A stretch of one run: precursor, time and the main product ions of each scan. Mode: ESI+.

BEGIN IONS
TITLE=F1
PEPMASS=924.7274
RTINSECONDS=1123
845.7734 473
844.7727 995
827.7651 597
827.6249 24
826.7633 999
467.3865 32
467.2036 146
466.3766 115
465.3737 334
464.3617 29
463.3567 33
392.3683 22
325.2121 73
306.2779 24
184.0735 121
92.0413 90
69.0456 23
END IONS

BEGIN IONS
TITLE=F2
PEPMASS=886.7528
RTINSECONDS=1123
789.7833 147
788.7875 229
771.7744 149
770.7747 222
769.7549 47
752.7701 52
467.2058 158
330.3355 185
313.3296 152
312.3618 46
312.3264 999
302.3066 112
294.3168 143
285.2995 56
284.2950 421
266.2829 48
224.1837 163
223.1808 744
184.0737 207
97.1015 62
92.0482 111
89.0607 47
END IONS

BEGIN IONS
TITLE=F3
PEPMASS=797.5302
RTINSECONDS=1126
603.5342 82
339.1590 47
298.2202 53
297.2175 479
196.0070 24
195.0033 999
184.0734 109
163.1125 48
117.0914 22
101.0718 24
95.0863 23
92.0409 50
89.0604 28
73.0294 90
72.0817 213
59.0499 48
END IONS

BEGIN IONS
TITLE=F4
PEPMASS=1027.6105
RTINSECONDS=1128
1027.6083 999
692.3992 26
633.0654 29
467.2048 106
359.8729 27
358.7679 28
247.2350 28
164.0083 25
137.9890 27
95.1010 27
92.0492 51
END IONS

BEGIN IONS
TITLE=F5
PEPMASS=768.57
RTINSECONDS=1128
597.4851 68
579.5257 137
578.5224 360
577.5179 61
575.5036 129
265.2537 23
195.0032 999
184.0739 33
176.9931 29
109.1016 34
97.1019 27
95.0861 37
83.0861 25
81.0708 29
71.0864 21
END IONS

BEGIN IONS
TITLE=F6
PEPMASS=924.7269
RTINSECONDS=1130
845.7755 550
844.7732 971
827.7666 648
826.7626 999
467.3850 34
467.2071 178
466.3791 166
465.3732 431
464.3629 20
463.3630 26
325.2115 31
306.2775 37
184.0737 71
END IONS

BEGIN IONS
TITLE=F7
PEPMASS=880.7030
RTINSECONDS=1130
818.5670 59
801.7493 388
800.7465 698
800.6030 34
783.7382 564
782.7361 999
693.5403 34
467.2113 42
209.8323 31
184.0736 61
118.8827 29
101.0714 30
71.0863 67
69.0456 48
62.9417 29
END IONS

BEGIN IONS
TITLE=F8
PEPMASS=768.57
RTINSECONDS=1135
597.4857 66
580.5304 21
579.5266 115
578.5225 325
577.5203 54
575.5037 125
195.0032 999
184.0743 43
176.9930 22
121.1015 22
109.1016 27
97.1019 24
95.0861 33
83.0862 30
81.0705 25
71.0865 29
END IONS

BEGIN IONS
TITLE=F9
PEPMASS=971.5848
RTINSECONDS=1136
971.5849 999
852.7726 41
705.2037 38
676.9874 38
513.3625 50
468.2061 48
467.2067 130
416.3553 40
351.8595 41
264.9275 40
257.1178 63
110.8731 32
96.9960 52
92.0411 181
69.0458 32
END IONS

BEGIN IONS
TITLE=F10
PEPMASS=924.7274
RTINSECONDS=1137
845.7758 574
844.7735 956
827.7645 561
826.7620 999
777.1376 22
467.3846 55
467.2043 102
466.3763 158
465.3742 383
464.3594 29
463.3591 61
355.0729 25
325.2114 25
306.2772 28
184.0734 27
69.0455 21
END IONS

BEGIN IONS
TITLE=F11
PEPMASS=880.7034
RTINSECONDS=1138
846.3026 41
818.5500 33
801.7467 424
800.7476 850
794.4998 48
783.7392 576
782.7362 999
564.6161 29
496.2146 29
465.3725 41
463.3566 113
439.3209 47
198.9921 38
193.8225 28
184.0736 63
134.0806 32
101.0721 32
92.1077 24
92.0498 42
89.0603 39
71.0865 39
69.0457 34
END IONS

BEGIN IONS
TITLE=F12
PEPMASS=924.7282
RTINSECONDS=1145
845.7776 515
844.7744 999
827.7662 621
826.7619 988
467.3817 68
467.2048 121
466.3766 191
465.3737 498
464.3586 23
463.3585 55
325.2121 31
306.2773 30
184.0733 35
89.0607 21
END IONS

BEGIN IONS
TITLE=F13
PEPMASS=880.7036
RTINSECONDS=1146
801.7536 424
800.7476 843
794.4871 36
783.7429 558
782.7354 999
705.2447 34
483.3016 32
465.3744 288
464.3564 54
463.3564 162
439.3168 52
198.9735 41
184.0734 48
133.0861 45
89.0603 40
71.0860 32
69.0454 38
END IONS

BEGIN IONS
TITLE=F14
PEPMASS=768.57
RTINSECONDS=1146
597.4868 76
579.5262 124
578.5227 343
577.5161 49
575.5034 126
195.0032 999
184.0734 30
176.9925 22
109.1018 29
95.0862 35
83.0863 25
81.0705 30
71.0863 22
69.0707 21
END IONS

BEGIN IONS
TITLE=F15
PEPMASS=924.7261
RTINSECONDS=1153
845.7776 523
844.7739 930
827.7676 577
826.7626 999
467.3796 33
467.2054 127
466.3772 190
465.3749 478
463.3570 27
325.2119 66
195.0036 22
184.0738 61
69.0457 35
END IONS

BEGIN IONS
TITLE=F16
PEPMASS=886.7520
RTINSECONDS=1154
789.7856 115
788.7817 191
771.7744 123
770.7817 236
467.2051 57
465.3791 53
330.3365 211
313.3301 182
312.3263 999
302.3045 112
294.3157 138
285.2997 57
284.2948 502
266.2837 117
224.1842 153
223.1803 575
184.0736 163
97.1017 33
95.0858 37
92.0481 121
81.0707 49
69.0458 42
END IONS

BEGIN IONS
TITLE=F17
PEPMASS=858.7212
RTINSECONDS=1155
761.7596 121
760.7552 243
743.7467 260
742.7437 479
725.7301 40
724.7369 79
439.3200 43
330.3359 136
313.3288 61
312.3264 348
303.3094 60
302.3056 377
294.3155 69
285.2979 146
284.2950 999
266.2844 194
184.0737 76
109.1017 40
97.1019 38
95.0861 45
81.0706 37
60.0453 217
END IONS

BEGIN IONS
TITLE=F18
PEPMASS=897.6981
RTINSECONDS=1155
818.7504 37
481.3649 75
440.3228 170
439.3187 999
397.2739 25
312.3628 22
123.0418 23
71.0501 110
69.0456 23
END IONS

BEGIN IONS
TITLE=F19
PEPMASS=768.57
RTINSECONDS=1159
597.4842 66
579.5250 108
578.5228 317
577.5190 49
575.5032 129
265.2526 24
195.0032 999
184.0735 33
176.9932 21
109.1015 30
97.1018 27
95.0861 26
83.0863 24
81.0706 26
71.0863 26
57.0708 21
END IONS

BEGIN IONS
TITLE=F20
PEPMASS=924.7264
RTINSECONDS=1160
845.7778 567
844.7729 881
827.7661 531
826.7621 999
467.3837 76
467.2061 142
466.3770 269
465.3737 601
463.3575 59
306.2758 30
184.0735 68
END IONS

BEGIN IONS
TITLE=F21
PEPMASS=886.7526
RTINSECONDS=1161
789.7880 135
788.7870 170
771.7794 198
770.7747 225
756.1680 40
467.2076 60
429.2612 406
410.1189 31
330.3380 195
313.3299 175
312.3629 54
312.3266 999
302.3076 120
294.3162 140
285.2999 38
284.2952 493
266.2856 54
224.1835 112
223.1810 422
184.0741 197
109.1019 37
95.0867 47
END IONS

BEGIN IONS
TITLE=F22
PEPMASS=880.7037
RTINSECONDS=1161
857.2099 35
801.7488 339
800.7479 749
783.7406 628
782.7371 999
643.5659 34
465.3756 150
464.3627 52
463.3558 99
439.3214 46
422.3252 101
101.0711 36
89.0604 36
71.0864 43
END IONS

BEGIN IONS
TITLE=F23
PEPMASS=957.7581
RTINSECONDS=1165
500.3845 217
499.3783 999
481.3726 182
480.3530 149
479.3601 125
468.2104 208
467.3538 126
467.2046 675
466.3769 241
465.3725 695
355.2632 417
271.1310 99
257.1184 634
225.1291 186
149.1320 100
125.0214 169
END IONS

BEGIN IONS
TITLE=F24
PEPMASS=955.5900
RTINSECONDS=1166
955.5894 999
775.6692 15
710.9974 14
607.0372 16
533.2996 18
479.3543 57
467.2061 60
465.3732 144
342.1552 14
326.2743 15
195.0017 13
184.0738 25
128.1647 13
92.0408 43
71.0864 14
END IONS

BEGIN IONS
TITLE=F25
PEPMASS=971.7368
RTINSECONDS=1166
916.5280 594
915.5283 999
852.7736 168
527.3525 187
513.3615 401
467.2042 465
465.3737 113
463.3524 148
445.2261 101
385.9267 88
276.1150 104
267.7264 91
257.1192 174
130.0442 87
69.0457 135
END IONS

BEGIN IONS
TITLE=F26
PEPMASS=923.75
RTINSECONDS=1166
844.7731 944
826.7617 999
467.2036 27
466.3775 161
465.3735 908
464.3635 132
463.3572 124
313.2744 23
306.2766 23
184.0737 70
89.0603 29
END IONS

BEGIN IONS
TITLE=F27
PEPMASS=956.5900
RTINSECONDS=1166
956.5938 999
827.7542 23
795.4909 26
499.3792 128
497.3611 42
481.3707 26
479.3510 41
467.2058 133
466.3785 73
465.3738 243
463.3666 24
461.3389 35
409.3114 23
407.3406 22
355.2650 39
349.3206 21
257.1177 48
213.0919 30
131.1066 21
125.0210 36
89.0904 21
69.0456 44
END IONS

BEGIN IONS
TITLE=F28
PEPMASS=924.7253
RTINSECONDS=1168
845.7771 536
844.7725 938
827.7668 647
826.7629 999
467.3803 105
467.2054 101
466.3762 359
465.3742 858
464.3616 33
463.3547 31
313.2757 24
306.2773 22
69.0456 27
END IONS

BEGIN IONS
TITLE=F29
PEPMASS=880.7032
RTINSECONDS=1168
801.7541 419
800.7443 734
783.7410 506
782.7374 999
782.6070 43
466.3766 29
465.3712 55
463.3534 36
456.0475 26
422.3249 36
254.3091 29
209.8069 33
109.1024 24
97.0444 26
92.0408 55
END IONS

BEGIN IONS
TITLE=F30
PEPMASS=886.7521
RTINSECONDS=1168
789.7849 72
788.7889 270
771.7710 161
770.7758 268
467.2043 119
465.3719 61
463.3607 43
429.2602 52
330.3385 214
313.3277 114
312.3619 39
312.3260 999
302.3051 176
294.3157 131
284.2949 480
266.2840 50
224.1842 49
223.1805 527
184.0735 203
109.1016 45
95.0861 52
83.0865 43
END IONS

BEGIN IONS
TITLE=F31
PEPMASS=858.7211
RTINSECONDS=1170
761.7563 142
760.7542 207
743.7489 258
742.7430 428
725.7377 38
724.7369 59
330.3376 108
313.3308 62
312.3262 345
303.3090 55
302.3056 359
294.3171 69
285.2989 132
284.2950 999
266.2840 184
184.0735 74
109.1017 32
97.1020 34
95.0861 50
83.0862 32
81.0706 20
60.0453 192
END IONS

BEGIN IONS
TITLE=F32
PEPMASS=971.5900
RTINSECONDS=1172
971.5824 999
916.5374 284
915.5211 609
852.7728 46
751.1463 38
635.6660 29
513.3607 33
467.2042 125
465.3764 54
359.1152 27
257.1169 29
213.0521 25
111.0072 24
73.0661 23
END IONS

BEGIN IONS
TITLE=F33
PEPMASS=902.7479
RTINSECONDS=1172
805.7840 81
804.7817 157
787.7736 549
786.7702 999
783.7372 47
782.7404 80
769.7625 114
768.7598 173
330.3379 69
313.3300 46
312.3262 377
302.3055 129
294.3161 137
285.2982 90
284.2950 535
266.2842 251
142.9387 49
109.1018 42
97.1019 49
95.0864 55
83.0862 39
81.0705 43
END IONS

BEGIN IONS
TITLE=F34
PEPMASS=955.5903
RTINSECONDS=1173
955.5901 999
892.2344 12
497.3543 13
479.3518 25
467.2064 19
466.3785 21
465.3759 123
247.2187 11
243.1924 9
184.0738 13
138.1327 8
END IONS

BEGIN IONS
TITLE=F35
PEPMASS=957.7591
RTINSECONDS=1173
945.2285 172
879.0029 146
864.5398 140
500.3900 140
499.3761 999
481.3672 201
467.3576 162
467.2050 802
466.3772 246
465.3715 525
422.8107 121
411.3274 249
355.2654 250
285.9421 120
257.1187 790
125.0212 153
85.0085 139
81.0324 146
73.8910 107
69.9662 92
END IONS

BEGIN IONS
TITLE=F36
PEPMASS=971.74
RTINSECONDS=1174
916.5327 641
915.5227 999
852.7779 98
706.7026 64
527.3522 60
513.3668 65
467.2078 296
465.3727 76
445.2331 64
257.1181 88
184.0732 58
142.9395 57
69.0457 85
END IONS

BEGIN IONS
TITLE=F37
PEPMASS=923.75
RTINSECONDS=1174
844.7736 968
826.7631 999
467.2062 29
466.3772 226
465.3744 955
464.3620 144
463.3589 161
306.2783 58
184.0738 72
92.0407 27
89.0607 23
END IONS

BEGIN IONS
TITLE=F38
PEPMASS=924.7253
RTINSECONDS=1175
845.7760 514
844.7730 969
827.7665 651
826.7625 999
467.3862 99
467.2055 121
466.3766 353
465.3737 785
464.3630 33
463.3533 32
297.2177 59
184.0732 64
92.0482 48
END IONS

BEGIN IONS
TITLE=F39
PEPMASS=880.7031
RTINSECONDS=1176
842.9354 31
801.7473 356
800.7462 654
783.7400 541
782.7368 999
674.9531 30
465.3781 44
248.9196 26
184.0736 36
133.0865 24
95.0862 25
92.0409 83
89.0605 36
77.0941 21
71.0864 32
END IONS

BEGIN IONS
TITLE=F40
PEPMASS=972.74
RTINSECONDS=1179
915.5164 362
871.4956 823
852.7784 379
675.4256 207
558.3679 178
557.3603 178
480.6622 167
467.2060 999
466.3757 179
465.3722 323
423.0265 192
372.0397 174
302.9864 185
289.3517 188
257.1177 264
69.0456 207
END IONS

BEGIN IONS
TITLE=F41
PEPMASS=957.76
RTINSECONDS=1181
557.3569 117
499.3806 999
481.3670 433
467.3534 194
467.2026 446
466.3759 208
465.3751 575
419.7915 120
378.0142 110
355.2636 446
297.1852 106
257.1169 244
254.7123 117
253.7328 116
125.0213 135
122.0863 119
69.9605 90
END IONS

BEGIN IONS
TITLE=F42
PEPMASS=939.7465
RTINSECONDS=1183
491.1456 67
482.3687 143
481.3699 627
480.3537 78
479.3557 144
464.3602 300
463.3570 999
355.2636 392
285.3198 68
253.7261 68
225.1280 340
193.0844 72
184.0733 103
125.0211 320
92.0410 319
91.0447 56
81.0320 86
69.0455 127
END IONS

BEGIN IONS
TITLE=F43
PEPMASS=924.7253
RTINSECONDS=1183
845.7773 558
844.7725 907
827.7665 548
826.7625 999
467.3826 54
467.2039 83
466.3769 330
465.3737 783
464.3615 50
463.3581 51
334.3111 22
306.2774 50
184.0738 27
89.0604 22
END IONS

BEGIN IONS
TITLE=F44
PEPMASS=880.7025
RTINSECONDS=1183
801.7489 368
800.7456 695
783.7374 577
782.7370 999
524.5972 25
520.5313 25
387.1958 24
292.2086 27
160.1442 24
133.0866 25
89.0603 37
END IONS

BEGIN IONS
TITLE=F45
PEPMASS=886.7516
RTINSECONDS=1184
789.7883 105
788.7794 118
771.7710 158
770.7748 247
467.2051 34
429.2600 215
427.2450 42
331.3417 52
330.3374 243
313.3288 62
312.3621 48
312.3262 999
302.3077 48
294.3157 114
285.2997 42
284.2944 460
266.2842 130
224.1845 40
223.1806 302
184.0736 121
97.1016 33
92.0483 62
END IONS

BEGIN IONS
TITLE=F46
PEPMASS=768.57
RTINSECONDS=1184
597.4864 69
579.5263 101
578.5225 335
577.5182 47
575.5042 117
265.2523 23
195.0032 999
184.0736 29
123.1171 20
109.1017 23
95.0863 35
83.0861 23
81.0706 26
71.0863 20
END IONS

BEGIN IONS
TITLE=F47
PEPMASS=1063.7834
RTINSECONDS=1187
1063.7876 999
977.7484 17
875.1614 14
748.6188 14
686.3243 15
676.4310 28
675.4254 126
506.0424 13
467.2059 49
452.9869 14
397.7297 14
280.0371 12
126.8293 12
END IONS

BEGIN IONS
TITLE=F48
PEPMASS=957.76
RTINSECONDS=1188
660.5939 143
619.2675 158
516.3551 122
507.4691 167
499.3809 999
481.3668 593
469.2178 127
467.3592 232
467.2082 602
466.3777 526
465.3760 886
463.3571 173
411.3265 212
409.3096 131
355.2640 609
309.0535 134
257.1187 536
227.1069 129
199.0770 184
134.9722 123
81.0320 138
69.0456 133
END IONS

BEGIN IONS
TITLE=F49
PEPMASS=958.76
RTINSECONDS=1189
769.5413 194
625.5350 199
555.2695 213
554.3177 192
500.3823 388
499.3780 999
481.3689 382
474.8375 195
467.3590 205
466.3750 219
465.3728 937
355.2636 808
273.2702 176
257.1171 713
255.1412 199
243.7554 196
241.1233 185
81.0314 170
69.0455 233
END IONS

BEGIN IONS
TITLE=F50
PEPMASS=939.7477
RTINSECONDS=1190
499.3824 68
497.3677 65
481.3703 536
479.3481 197
467.2073 91
465.3720 252
464.3607 265
463.3571 999
443.3179 74
355.2646 376
353.2490 80
328.1533 67
239.1444 114
225.1281 305
184.0730 76
177.0415 71
125.0214 446
81.0320 281
69.0456 235
END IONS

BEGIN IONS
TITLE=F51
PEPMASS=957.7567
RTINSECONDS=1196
500.3834 261
499.3811 999
481.3672 424
480.3563 78
467.3570 294
467.2037 366
466.3755 398
465.3748 571
446.2068 84
411.3266 108
355.2643 542
313.3670 72
257.1169 528
255.1387 95
227.1080 101
225.1275 154
213.0920 119
199.0763 150
185.0602 75
125.0212 125
81.0317 94
69.0455 73
END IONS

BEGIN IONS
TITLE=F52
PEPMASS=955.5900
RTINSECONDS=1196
955.5901 999
681.2345 23
643.8818 25
497.3578 34
480.3592 38
479.3551 98
467.2060 70
466.3779 28
465.3755 280
464.3629 22
464.2250 21
463.3576 45
462.0561 21
461.3452 24
427.2799 29
425.6863 19
287.8696 21
219.0755 21
138.9512 20
69.0455 24
END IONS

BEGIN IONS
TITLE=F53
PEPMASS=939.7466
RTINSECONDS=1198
860.7478 70
482.3725 75
481.3665 547
480.3507 83
479.3506 194
467.2024 90
466.3793 59
465.3748 231
464.3598 232
463.3594 999
462.3423 55
356.2670 64
355.2617 434
353.2505 79
267.1759 60
253.1602 55
225.1281 378
195.0035 60
184.0723 71
125.0214 498
81.0318 260
69.0457 64
END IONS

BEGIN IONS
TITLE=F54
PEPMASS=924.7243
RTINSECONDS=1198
845.7784 485
844.7720 887
827.7649 549
826.7620 929
467.3814 96
467.2052 68
466.3770 397
465.3739 999
464.3600 58
463.3575 59
334.3075 30
306.2758 45
184.0736 30
133.0862 28
92.0415 54
89.0603 29
END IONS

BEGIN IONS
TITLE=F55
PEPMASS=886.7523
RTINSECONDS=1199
789.7886 57
788.7822 183
771.7780 151
770.7766 228
507.4722 33
467.2039 48
465.3691 36
429.2622 65
378.3045 37
330.3378 154
313.3310 207
312.3627 43
312.3261 999
302.3048 107
294.3162 135
285.2982 52
284.2954 394
223.1815 211
184.0737 120
109.1018 42
92.0411 176
83.0861 40
END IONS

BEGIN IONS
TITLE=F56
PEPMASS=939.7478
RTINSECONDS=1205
798.3068 67
675.0805 73
541.5170 65
500.3802 68
482.3681 64
481.3676 501
479.3512 105
467.2040 115
465.3728 132
464.3616 275
463.3580 999
355.2648 361
353.2506 78
239.1085 57
225.1288 329
199.1124 75
184.0741 121
125.0214 311
81.0317 125
69.0455 108
END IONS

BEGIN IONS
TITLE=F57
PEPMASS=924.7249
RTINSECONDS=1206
845.7766 577
844.7733 889
827.7670 558
826.7622 999
467.3836 94
467.2072 63
466.3771 354
465.3736 855
464.3633 50
463.3578 30
306.2778 25
184.0739 30
133.0863 26
92.0486 30
89.0604 50
END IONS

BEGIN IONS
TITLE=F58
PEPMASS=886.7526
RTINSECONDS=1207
789.7892 141
788.7838 248
771.7754 154
770.7784 283
602.9307 36
467.2058 41
429.2610 181
383.1867 43
330.3376 258
313.3297 195
312.3620 66
312.3265 999
302.3062 148
294.3158 193
285.2993 56
284.2951 556
266.2851 53
223.1811 349
184.0739 177
109.1019 36
95.0860 61
81.0709 45
END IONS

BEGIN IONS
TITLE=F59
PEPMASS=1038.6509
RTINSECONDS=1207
968.2691 20
744.4362 21
669.3629 43
613.2955 20
599.3239 21
580.4048 27
579.3971 99
467.2040 21
377.1940 27
294.1784 100
293.1747 716
260.1734 39
259.1694 249
238.1152 82
237.1121 999
237.0880 33
219.1744 34
219.1014 66
209.1175 87
92.0480 72
END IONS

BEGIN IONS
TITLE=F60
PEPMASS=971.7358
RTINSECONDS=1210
852.7709 351
838.4956 231
705.3834 231
527.3512 273
513.3574 360
467.2036 999
466.3783 293
465.3749 494
463.3556 266
398.9458 217
257.1194 278
245.0236 229
220.9241 223
92.0480 911
71.0499 301
END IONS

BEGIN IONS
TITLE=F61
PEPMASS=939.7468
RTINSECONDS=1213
824.7351 61
772.2394 59
688.5836 60
543.9213 63
482.3714 106
481.3661 494
479.3518 97
467.2020 58
464.3611 317
463.3571 999
355.2643 320
239.1056 56
225.1286 351
184.0740 122
125.0213 346
81.0440 52
81.0318 128
69.0456 60
END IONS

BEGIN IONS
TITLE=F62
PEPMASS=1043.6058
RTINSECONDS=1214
1043.5981 999
1011.6089 36
970.5315 122
969.5406 178
899.5789 34
675.4205 37
408.0215 30
END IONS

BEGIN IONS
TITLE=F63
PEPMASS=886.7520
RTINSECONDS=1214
789.7966 107
788.7838 238
771.7726 139
770.7741 250
467.2086 42
463.3611 40
429.2602 261
427.2468 36
383.1835 61
331.3403 56
330.3365 156
313.3300 161
312.3260 999
302.3058 123
294.3158 209
285.2977 106
284.2949 485
266.2840 37
223.1801 324
184.0736 144
109.1015 48
83.0861 36
END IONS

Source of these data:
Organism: Nostoc punctiforme
Mass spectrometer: Q Exactive
Preparation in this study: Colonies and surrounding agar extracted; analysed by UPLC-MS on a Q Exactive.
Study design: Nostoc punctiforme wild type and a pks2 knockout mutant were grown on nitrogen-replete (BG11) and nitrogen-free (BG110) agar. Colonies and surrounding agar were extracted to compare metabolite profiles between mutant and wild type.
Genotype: wild type
Strain: ATCC 29133 (PCC 73102)
Study: Nostoc punctiforme ATCC 29133
